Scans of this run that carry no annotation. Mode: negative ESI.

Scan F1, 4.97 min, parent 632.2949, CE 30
265.1467: 100

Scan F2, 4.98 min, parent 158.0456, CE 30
44.0167: 12
61.9909: 100
84.0435: 50
86.0597: 17

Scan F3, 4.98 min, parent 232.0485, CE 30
59.0136: 51
100.0061: 100
152.0346: 82

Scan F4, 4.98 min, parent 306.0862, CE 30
59.0098: 100
83.0130: 23
148.0391: 45

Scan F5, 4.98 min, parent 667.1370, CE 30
667.0737: 1
667.1426: 100
667.2226: 1
667.2502: 1

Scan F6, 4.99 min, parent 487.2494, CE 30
243.1458: 12
367.1602: 3
443.2244: 100
443.3098: 4
457.2288: 4
487.2501: 16

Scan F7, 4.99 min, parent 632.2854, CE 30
265.1469: 100

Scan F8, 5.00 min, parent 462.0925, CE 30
116.0718: 1
207.0394: 1
241.0031: 11
244.0744: 7
279.9990: 2
296.9723: 2
335.9701: 1
336.0267: 1
361.0449: 5
381.8967: 2
397.9567: 2
400.0688: 2
432.1229: 1
462.0922: 100

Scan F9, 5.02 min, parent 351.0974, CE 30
248.9635: 5
308.0905: 100
351.0955: 37

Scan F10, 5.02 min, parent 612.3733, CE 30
371.1817: 3
371.2601: 6
427.2611: 28
428.2861: 15
442.2970: 2
442.3118: 4
499.3401: 11
575.9015: 10
612.3702: 100

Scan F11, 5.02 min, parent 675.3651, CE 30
61.9887: 69
427.2648: 14
428.2817: 12
612.3661: 100
612.3903: 45
675.3629: 47

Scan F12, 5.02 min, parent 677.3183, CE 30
61.9878: 12
568.2472: 20
614.3826: 15
615.2749: 25
633.0432: 21
659.3038: 100
659.3870: 5
677.3152: 96

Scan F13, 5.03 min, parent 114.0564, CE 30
114.0547: 100

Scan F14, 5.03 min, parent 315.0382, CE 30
73.0312: 47
80.9672: 100
97.0311: 36
113.0245: 20
122.9756: 27
125.0242: 14
204.9778: 27
255.2310: 49

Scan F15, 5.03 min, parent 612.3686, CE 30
186.0839: 1
370.2617: 2
371.2666: 2
386.2390: 4
427.2345: 1
427.2701: 32
428.2903: 13
442.2919: 8
499.3160: 9
612.3716: 100

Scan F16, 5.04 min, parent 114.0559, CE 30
114.0552: 100

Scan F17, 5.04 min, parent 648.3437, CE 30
427.2722: 15
612.3751: 100
648.3375: 4
648.3488: 4

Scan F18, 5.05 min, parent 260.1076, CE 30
155.0802: 100

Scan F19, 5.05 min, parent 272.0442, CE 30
61.9882: 74
114.0542: 100
142.0173: 74

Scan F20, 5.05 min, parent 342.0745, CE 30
61.9883: 100

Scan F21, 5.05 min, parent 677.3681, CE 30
61.9882: 48
196.0596: 15
614.3422: 18
614.3727: 100
614.3936: 27
677.3591: 10

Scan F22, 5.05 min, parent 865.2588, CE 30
789.2244: 5
865.2621: 100

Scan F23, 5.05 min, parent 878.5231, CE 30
265.1380: 44
265.1519: 100
613.3826: 19
878.5289: 57

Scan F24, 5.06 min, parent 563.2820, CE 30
114.0502: 21
248.9933: 8
339.9051: 22
432.1886: 55
471.9697: 100
563.2885: 75

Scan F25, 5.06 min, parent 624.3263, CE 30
249.0487: 20
624.3223: 100

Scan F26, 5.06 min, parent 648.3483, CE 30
427.2671: 4
612.3684: 100
648.3569: 8

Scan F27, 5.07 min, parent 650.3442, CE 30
427.2657: 6
612.3748: 100
614.3759: 22
614.4090: 3
632.2983: 3

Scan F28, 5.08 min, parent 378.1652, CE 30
41.9979: 9
59.0128: 17
61.9886: 7
147.0402: 4
151.0861: 8
152.0661: 12
157.0656: 8
164.0659: 29
164.0770: 6
214.0804: 9
245.1333: 20
263.1322: 10
299.1301: 59
343.1296: 100

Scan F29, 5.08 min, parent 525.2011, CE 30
114.0532: 12
128.0365: 100
185.0536: 42
271.1053: 6
277.0995: 18
295.1081: 68
314.1077: 26
424.1545: 31
463.1502: 23
481.1595: 8
481.1802: 28
481.1986: 33
507.1976: 25
525.2057: 51

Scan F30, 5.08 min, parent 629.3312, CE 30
411.2054: 2
585.3080: 4
599.3138: 1
611.3253: 14
629.3353: 100

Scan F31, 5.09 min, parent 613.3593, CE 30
314.1690: 1
428.2608: 4
429.2909: 1
500.3267: 1
613.3565: 100

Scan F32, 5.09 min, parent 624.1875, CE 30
61.9888: 3
120.0110: 3
128.0375: 14
171.0802: 18
231.0378: 3
249.0534: 100
495.1562: 13
509.3068: 14
553.2143: 9
564.2816: 5
606.3044: 25
613.3669: 5
624.1860: 37

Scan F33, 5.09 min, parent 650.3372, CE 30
427.2598: 4
606.2647: 3
612.3735: 100
612.4064: 18
614.3815: 13

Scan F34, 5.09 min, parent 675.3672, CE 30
61.9890: 54
612.3680: 100
675.3649: 25

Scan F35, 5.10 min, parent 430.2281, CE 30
61.9879: 100
74.0258: 33
386.1986: 91
386.2105: 30

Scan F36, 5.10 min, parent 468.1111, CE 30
61.9883: 100

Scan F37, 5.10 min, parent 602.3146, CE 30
572.2889: 28
602.3120: 100

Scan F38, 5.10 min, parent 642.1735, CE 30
598.3864: 3
624.3113: 1
642.1828: 100

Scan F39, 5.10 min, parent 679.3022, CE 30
679.1211: 3
679.3036: 100
679.3661: 1
679.4100: 3

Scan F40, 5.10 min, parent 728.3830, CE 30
728.3784: 100
728.4113: 21

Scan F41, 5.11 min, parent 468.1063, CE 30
61.9886: 100
283.0009: 9

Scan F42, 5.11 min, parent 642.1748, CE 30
598.3854: 1
642.1815: 100

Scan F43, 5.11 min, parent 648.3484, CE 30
427.2573: 11
428.2929: 7
612.3727: 100
648.3502: 16

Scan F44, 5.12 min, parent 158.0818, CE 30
61.9922: 100

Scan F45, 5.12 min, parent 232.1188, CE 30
59.0150: 100

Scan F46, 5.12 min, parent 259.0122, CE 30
96.9565: 100
96.9630: 83
199.1722: 96

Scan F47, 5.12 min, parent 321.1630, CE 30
60.9950: 43
74.0276: 47
100.0162: 45
101.0213: 40
126.0920: 22
156.0763: 100
229.1074: 15

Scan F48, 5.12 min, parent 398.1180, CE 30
59.0126: 24
61.9885: 100
114.0586: 34

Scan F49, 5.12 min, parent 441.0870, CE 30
61.9884: 18
111.0181: 100
152.0364: 37
270.9323: 38
405.1048: 31

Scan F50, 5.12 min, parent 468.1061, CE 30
61.9894: 100
242.1512: 7

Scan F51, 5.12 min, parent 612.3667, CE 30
340.1876: 3
371.2658: 3
427.2661: 39
428.2854: 17
442.3106: 9
612.3707: 100

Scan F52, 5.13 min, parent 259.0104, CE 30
259.0096: 100

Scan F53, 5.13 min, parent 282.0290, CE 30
42.0041: 100
161.9948: 65

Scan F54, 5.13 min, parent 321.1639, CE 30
60.9919: 100
74.0225: 87
100.0150: 64
101.0234: 46
126.0904: 77
138.0520: 43
138.0907: 11
141.0046: 16
156.0663: 69
185.0885: 50
197.1317: 64
215.1467: 80
229.1181: 42

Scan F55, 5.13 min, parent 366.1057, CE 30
366.1112: 100

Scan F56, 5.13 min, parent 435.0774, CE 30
114.0496: 34
154.0580: 59
251.1061: 100

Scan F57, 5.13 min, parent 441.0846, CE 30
111.0155: 100

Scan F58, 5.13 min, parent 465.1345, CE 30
111.0184: 100

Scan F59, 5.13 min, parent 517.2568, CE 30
487.2468: 73
517.2584: 100

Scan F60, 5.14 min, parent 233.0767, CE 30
59.0136: 22
71.0175: 4
81.9909: 5
87.0548: 5
99.0537: 5
136.9347: 24
141.0010: 12
141.0643: 15
154.9480: 100
158.9623: 7
196.9005: 29
196.9586: 18

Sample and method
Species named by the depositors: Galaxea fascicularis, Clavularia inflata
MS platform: ABI Sciex 6600 TripleTOF
Study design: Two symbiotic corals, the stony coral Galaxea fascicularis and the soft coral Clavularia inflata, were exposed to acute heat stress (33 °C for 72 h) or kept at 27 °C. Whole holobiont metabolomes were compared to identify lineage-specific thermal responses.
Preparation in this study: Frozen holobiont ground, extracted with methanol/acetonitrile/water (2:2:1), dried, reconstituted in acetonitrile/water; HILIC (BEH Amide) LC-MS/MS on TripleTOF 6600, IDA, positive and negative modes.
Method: HILIC, negative mode
Material: whole coral holobiont
Time: 72 h
Treatment: heat stress (33 °C)
Title: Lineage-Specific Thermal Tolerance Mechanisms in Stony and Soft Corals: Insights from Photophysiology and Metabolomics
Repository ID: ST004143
